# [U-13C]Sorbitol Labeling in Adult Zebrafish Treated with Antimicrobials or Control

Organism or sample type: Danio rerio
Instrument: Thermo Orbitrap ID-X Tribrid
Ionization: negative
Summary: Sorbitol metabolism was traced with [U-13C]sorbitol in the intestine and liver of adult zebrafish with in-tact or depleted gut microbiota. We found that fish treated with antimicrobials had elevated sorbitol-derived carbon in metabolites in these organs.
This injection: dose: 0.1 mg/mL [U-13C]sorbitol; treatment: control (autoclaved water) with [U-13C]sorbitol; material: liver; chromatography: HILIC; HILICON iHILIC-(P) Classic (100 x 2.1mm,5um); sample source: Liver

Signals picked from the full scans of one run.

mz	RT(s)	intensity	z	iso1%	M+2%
232.883	811	1.0e4	-	-	-
73.030	811	9.7e3	-	-	-
312.878	811	7.3e3	-	-	-
448.888	811	7.0e3	-	-	-
350.834	811	6.8e3	-	-	-
98.965	811	5.5e3	-	-	-
121.031	811	4.7e3	-	-	-
149.945	811	4.4e3	-	-	-
113.000	811	4.4e3	-	-	-
116.935	811	3.0e3	-	-	-
116.035	811	2.7e3	-	-	-
157.054	811	2.7e3	-	-	-
194.937	811	5.7e4	-	-	-
156.950	811	2.0e4	-	-	-
310.881	812	5.7e4	-	-	-
232.893	812	1.2e4	-	-	-
97.959	812	1.1e4	-	-	-
75.009	812	7.5e3	-	-	-
314.896	812	7.1e3	-	-	-
336.971	812	6.4e3	-	-	-
292.914	812	5.7e3	-	-	-
276.941	812	4.6e3	-	-	-
524.800	812	4.4e3	-	-	-
351.926	812	4.4e3	-	-	-
278.929	812	4.2e3	-	-	-
370.818	812	3.9e3	-	-	-
132.947	812	3.9e3	-	-	-
161.045	812	3.5e3	-	-	-
194.929	812	1.6e4	-	-	-
212.919	812	8.9e3	-	-	-
274.920	812	8.0e3	-	-	-
216.921	812	6.4e3	-	-	-
97.960	812	4.6e3	-	-	-
270.839	812	2.9e3	-	-	-
79.957	813	3.4e4	-	-	-
194.927	813	3.1e4	-	-	-
83.025	813	5.8e3	-	-	-
216.919	813	1.4e4	-	-	-
120.039	813	1.0e4	-	-	-
216.909	813	6.2e3	-	-	-
87.009	813	2.7e3	-	-	-
214.912	814	1.3e4	-	-	-
118.993	814	5.1e3	-	-	-
294.906	814	2.8e4	-	-	-
332.862	814	1.7e4	-	-	-
448.815	814	7.0e3	-	-	-
119.037	815	2.1e4	-	-	-
410.859	815	2.0e4	-	-	-
79.958	815	1.3e4	-	-	-
256.949	815	1.2e4	-	-	-
114.937	815	8.8e3	-	-	-
116.935	815	3.8e3	-	-	-
115.040	815	2.6e3	-	-	-
178.963	815	4.2e4	-	-	-
125.899	815	5.6e3	-	-	-
88.004	815	4.8e3	-	-	-
274.922	815	4.5e3	-	-	-
75.009	816	3.8e3	-	-	-
145.051	816	3.3e3	-	-	-
118.942	816	4.1e3	-	-	-
98.965	816	3.5e3	-	-	-
508.826	816	3.5e3	-	-	-
238.994	817	1.9e4	-	-	-
200.945	817	1.1e4	-	-	-
112.051	817	6.3e3	-	-	-
354.844	817	4.0e3	-	-	-
130.060	817	3.4e3	-	-	-
151.043	817	3.3e3	-	-	-
298.923	817	3.1e3	-	-	-
174.978	817	2.6e3	-	-	-
432.841	817	8.3e3	-	-	-
201.027	817	5.2e3	-	-	-
470.870	817	2.8e3	-	-	-
238.996	817	1.5e4	-	-	-
200.947	817	7.0e3	-	-	-
316.898	817	5.5e3	-	-	-
146.025	817	3.7e3	-	-	-
134.866	817	2.9e3	-	-	-
376.919	818	8.8e3	-	-	-
103.041	818	8.5e3	-	-	-
316.888	818	7.9e3	-	-	-
101.025	818	5.4e3	-	-	-
196.946	818	4.6e3	-	-	-
76.980	818	3.5e3	-	-	-
292.926	818	3.4e3	-	-	-
196.983	818	3.1e3	-	-	-
197.944	818	2.9e3	-	-	-
257.963	819	4.6e3	-	-	-
278.989	819	3.7e3	-	-	-
296.916	819	3.6e3	-	-	-
374.907	819	3.0e3	-	-	-
458.923	819	3.0e3	-	-	-
196.943	819	1.1e4	-	-	-
173.424	819	1.0e4	-	-	-
320.997	819	7.3e3	-	-	-
127.996	819	3.8e3	-	-	-
175.041	819	3.1e3	-	-	-
92.025	819	3.1e3	-	-	-
232.915	819	3.0e3	-	-	-
182.990	820	1.2e4	-	-	-
300.924	820	8.2e3	-	-	-
116.973	820	4.7e3	-	-	-
360.945	820	1.8e4	-	-	-
127.001	820	1.3e4	-	-	-
198.943	820	6.0e3	-	-	-
88.041	820	3.8e3	-	-	-
262.955	820	3.6e3	-	-	-
310.892	820	3.1e3	-	-	-
174.980	820	2.8e3	-	-	-
416.867	821	1.3e4	-	-	-
147.948	821	3.3e3	-	-	-
171.103	821	3.0e3	-	-	-
292.929	821	2.9e3	-	-	-
82.003	821	2.7e3	-	-	-
181.009	821	3.7e4	-	-	-
78.959	821	1.4e4	-	-	-
142.996	821	1.2e4	-	-	-
224.023	821	7.6e3	-	-	-
246.981	821	7.3e3	-	-	-
263.015	821	6.4e3	-	-	-
146.966	821	6.4e3	-	-	-
157.996	821	6.3e3	-	-	-
175.031	821	5.1e3	-	-	-
143.035	821	5.1e3	-	-	-
130.088	821	3.3e3	-	-	-
112.052	821	3.2e3	-	-	-
305.023	822	2.1e4	-	-	-
174.946	822	6.0e3	-	-	-
143.991	822	4.7e3	-	-	-
121.032	822	4.5e3	-	-	-
246.983	822	4.0e3	-	-	-
394.885	822	3.0e4	-	-	-
174.949	822	9.1e3	-	-	-
158.990	822	8.3e3	-	-	-
116.972	822	4.2e3	-	-	-
113.000	822	3.8e3	-	-	-
498.871	822	3.0e3	-	-	-
161.045	822	2.8e3	-	-	-
263.012	823	1.0e4	-	-	-
294.908	823	5.5e3	-	-	-
197.942	823	4.8e3	-	-	-
116.072	823	3.0e3	-	-	-
372.903	823	7.1e4	-	-	-
141.010	823	9.3e3	-	-	-
174.947	823	7.3e3	-	-	-
94.981	823	4.2e3	-	-	-
382.927	823	3.9e3	-	-	-
442.948	823	3.5e3	-	-	-
328.985	823	2.7e3	-	-	-
174.952	824	3.6e4	-	-	-
141.025	824	7.2e3	-	-	-
114.937	824	3.8e3	-	-	-
127.002	824	8.3e3	-	-	-
174.953	825	2.5e4	-	-	-
196.945	825	6.9e3	-	-	-
300.926	825	5.0e3	-	-	-
141.023	826	1.7e4	1	15	-
130.088	826	3.5e3	-	-	-
305.069	827	3.2e3	-	-	-
123.902	827	2.5e4	-	-	-
68.996	831	3.3e3	-	-	-
141.021	831	5.1e4	-	-	-
103.041	831	5.0e3	-	-	-
174.961	832	6.5e4	-	-	-
174.964	832	1.5e4	-	-	-
196.945	832	5.0e3	-	-	-
174.966	833	9.6e3	-	-	-
255.235	833	5.9e3	-	-	-
175.030	834	3.3e3	-	-	-
174.972	834	2.7e3	-	-	-
114.937	834	5.8e3	-	-	-
175.031	834	3.0e3	-	-	-
83.026	834	2.7e3	-	-	-
134.866	834	2.6e3	-	-	-
125.899	836	3.9e3	-	-	-
173.424	836	3.1e3	-	-	-
87.009	836	2.8e3	-	-	-
78.959	837	6.4e4	-	-	-
101.025	837	3.4e3	-	-	-
89.025	837	7.5e4	-	-	-
174.952	837	4.3e4	-	-	-
156.942	837	4.7e3	-	-	-
117.020	837	3.9e3	-	-	-
119.032	837	2.9e3	-	-	-
156.949	838	8.2e3	-	-	-
174.947	838	6.1e3	-	-	-
157.125	838	3.3e3	-	-	-
78.959	839	6.1e4	-	-	-
120.038	839	7.2e3	-	-	-
174.915	839	3.4e3	-	-	-
166.975	840	4.4e3	-	-	-
154.966	840	3.7e3	-	-	-
174.883	840	3.5e3	-	-	-
125.900	840	2.8e4	-	-	-
121.031	840	2.6e3	-	-	-
115.041	841	3.3e3	-	-	-
174.999	841	3.2e3	-	-	-
78.959	842	6.6e4	-	-	-
75.009	842	4.3e3	-	-	-
99.008	842	3.4e3	-	-	-
248.975	842	2.8e3	-	-	-
156.950	842	9.4e3	-	-	-
350.934	842	2.7e3	-	-	-
120.038	843	8.4e3	-	-	-
88.041	843	2.7e3	-	-	-
202.079	844	2.4e4	-	-	-
112.052	844	5.9e3	-	-	-
147.948	844	4.2e3	-	-	-
134.865	844	3.8e3	-	-	-
78.959	845	5.8e4	-	-	-
128.036	845	2.9e3	-	-	-
174.936	846	2.9e3	-	-	-
125.900	846	3.2e4	-	-	-
255.235	846	6.9e3	-	-	-
201.027	846	3.8e3	-	-	-
180.031	846	2.6e3	-	-	-
132.868	847	3.2e3	-	-	-
174.970	847	4.3e3	-	-	-
174.972	849	4.0e3	-	-	-
174.940	849	3.6e3	-	-	-
89.025	851	8.6e4	-	-	-
125.900	851	3.0e4	-	-	-
78.959	852	5.2e4	-	-	-
101.025	852	5.0e3	-	-	-
243.012	852	3.4e3	-	-	-
171.103	852	3.0e3	-	-	-
174.945	852	3.5e3	-	-	-
372.891	852	2.7e3	-	-	-
174.973	853	3.2e3	-	-	-
156.950	854	8.7e3	-	-	-
99.007	854	4.3e3	-	-	-
120.039	855	5.0e3	-	-	-
106.041	855	3.1e3	-	-	-
89.026	855	2.7e3	-	-	-
156.950	855	5.3e3	-	-	-
121.032	855	3.1e3	-	-	-
442.017	856	1.1e4	-	-	-
121.031	856	3.6e3	-	-	-
175.031	856	2.8e3	-	-	-
125.900	857	3.3e4	-	-	-
88.004	857	2.6e3	-	-	-
248.975	857	3.1e3	-	-	-
174.883	857	3.1e3	-	-	-
174.999	857	2.6e3	-	-	-
117.019	858	5.8e3	-	-	-
141.014	858	5.1e3	-	-	-
156.942	858	2.9e3	-	-	-
118.993	858	5.5e3	-	-	-
201.027	858	4.9e3	-	-	-
125.900	859	3.2e4	-	-	-
174.967	859	5.1e3	-	-	-
156.942	859	3.1e3	-	-	-
180.031	860	2.7e3	-	-	-
112.999	861	6.1e3	-	-	-
112.052	861	5.8e3	-	-	-
275.017	861	4.9e3	-	-	-
78.959	861	4.9e4	-	-	-
68.996	861	2.9e4	-	-	-
116.072	861	3.6e3	-	-	-
275.019	861	3.5e3	-	-	-
101.025	862	2.8e3	-	-	-
151.043	862	2.8e3	-	-	-
162.983	863	3.8e4	-	-	-
174.952	863	2.6e4	-	-	-
141.013	863	4.0e3	-	-	-
123.902	863	9.3e4	-	-	-
125.900	863	3.6e4	-	-	-
114.936	863	2.9e4	-	-	-
75.009	863	3.1e3	-	-	-
82.041	864	4.3e3	-	-	-
78.959	864	5.1e4	-	-	-
120.038	864	1.2e4	1	11	-
99.007	864	6.4e3	-	-	-
174.968	864	4.8e3	-	-	-
192.024	864	2.8e3	-	-	-
157.124	864	2.7e3	-	-	-
89.025	866	9.3e4	-	-	-
96.970	866	5.2e3	-	-	-
142.020	867	2.3e4	1	6	-
111.009	867	5.7e3	-	-	-
174.991	867	3.4e3	-	-	-
112.999	867	5.0e3	-	-	-
68.996	868	3.3e4	-	-	-
243.011	868	3.0e3	-	-	-
120.038	869	1.2e4	-	-	-
125.900	869	3.7e4	1	2	-
173.424	869	3.0e3	-	-	-
121.031	870	3.1e3	-	-	-
112.999	871	6.7e3	-	-	-
174.941	871	2.7e3	-	-	-
120.038	872	1.5e4	1	5	-
125.900	873	4.0e4	-	-	-
304.061	873	3.4e3	-	-	-
157.124	873	3.3e3	-	-	-
256.236	873	3.4e3	-	-	-
243.011	874	3.2e3	-	-	-
78.959	875	5.8e4	-	-	-
120.038	875	1.4e4	-	-	-
99.007	875	4.8e3	-	-	-
117.020	875	3.8e3	-	-	-
482.962	875	1.5e4	-	-	-
201.027	875	4.6e3	-	-	-
278.943	875	4.5e3	-	-	-
402.995	875	4.1e3	-	-	-
256.949	875	3.9e3	-	-	-
174.972	875	2.9e3	-	-	-
116.935	876	4.7e3	-	-	-
248.975	876	3.5e3	-	-	-
87.009	877	3.5e3	-	-	-
180.031	878	3.3e3	-	-	-
78.959	879	5.4e4	-	-	-
174.952	881	2.2e4	-	-	-
174.969	881	4.1e3	-	-	-
128.036	881	3.7e3	-	-	-
256.961	881	9.2e3	-	-	-
78.959	881	6.9e3	-	-	-
115.041	881	2.9e3	-	-	-
191.021	883	5.9e3	-	-	-
283.266	883	2.8e3	-	-	-
174.959	883	7.8e4	-	-	-
156.948	883	8.9e3	-	-	-
243.011	884	3.7e3	-	-	-
87.009	884	3.2e3	-	-	-
121.031	885	5.0e3	-	-	-
202.026	885	2.7e3	-	-	-
78.959	886	6.8e3	-	-	-
173.423	886	3.2e3	-	-	-
112.052	886	4.8e3	-	-	-
371.539	886	4.2e3	-	-	-
120.038	887	1.5e4	1	8	-
157.124	887	4.0e3	-	-	-
121.031	887	4.5e3	-	-	-
174.973	887	2.7e3	-	-	-
201.027	888	3.3e3	-	-	-
176.935	889	4.2e3	-	-	-
99.007	889	3.1e3	-	-	-
68.996	890	3.7e4	-	-	-
174.952	890	2.2e4	-	-	-
121.031	890	5.1e3	-	-	-
78.959	891	4.2e4	-	-	-
120.038	891	1.4e4	-	-	-
174.991	891	3.0e3	-	-	-
78.959	893	3.9e4	-	-	-
174.952	893	1.6e4	-	-	-
145.098	893	2.6e4	1	5	-
142.020	893	2.1e4	-	-	-
112.052	894	3.9e3	-	-	-
78.959	895	4.2e4	-	-	-
248.975	895	3.3e3	-	-	-
180.031	895	2.6e3	-	-	-
145.098	897	2.5e4	-	-	-
174.952	897	2.2e4	-	-	-
147.030	897	4.2e3	-	-	-
155.002	898	8.7e4	-	-	-
272.926	898	4.0e3	-	-	-
121.031	899	4.6e3	-	-	-
174.952	900	1.9e4	-	-	-
112.999	900	7.5e3	-	-	-
117.020	900	4.4e3	-	-	-
115.041	901	3.9e3	-	-	-
89.026	901	2.8e3	-	-	-
112.052	902	5.0e3	-	-	-
174.968	902	3.7e3	-	-	-
125.900	904	4.7e4	-	-	-
101.061	904	3.1e3	-	-	-
481.977	904	3.8e3	1	12	-
173.423	905	2.9e3	-	-	-
78.959	905	4.7e4	-	-	-
94.981	905	3.8e4	-	-	-
174.991	905	3.1e3	-	-	-
94.981	907	4.7e4	-	-	-
174.952	907	1.5e4	-	-	-
201.027	907	4.4e3	-	-	-
125.900	909	3.9e4	-	-	-
101.025	909	5.4e3	-	-	-
75.009	909	4.9e3	-	-	-
78.959	909	4.1e4	-	-	-
173.104	909	1.9e4	-	-	-
191.019	910	7.0e3	-	-	-
115.040	910	4.6e3	-	-	-
78.959	910	3.7e4	-	-	-
112.051	910	9.0e3	-	-	-
134.866	911	2.9e3	-	-	-
120.038	912	1.5e4	-	-	-
155.002	912	7.2e4	1	2	-
78.958	915	6.6e3	-	-	-
78.959	915	3.8e4	-	-	-
116.072	915	1.1e4	-	-	-
112.052	915	4.4e3	-	-	-
113.989	915	2.7e3	-	-	-
128.036	916	3.2e3	-	-	-
117.020	916	3.2e3	-	-	-
121.031	917	5.2e3	-	-	-
173.423	917	3.1e3	-	-	-
125.900	918	3.7e4	-	-	-
338.989	918	9.4e3	1	6	-
99.007	918	4.9e3	-	-	-
111.020	918	2.6e3	-	-	-
78.959	919	3.6e4	-	-	-
101.025	919	7.2e3	-	-	-
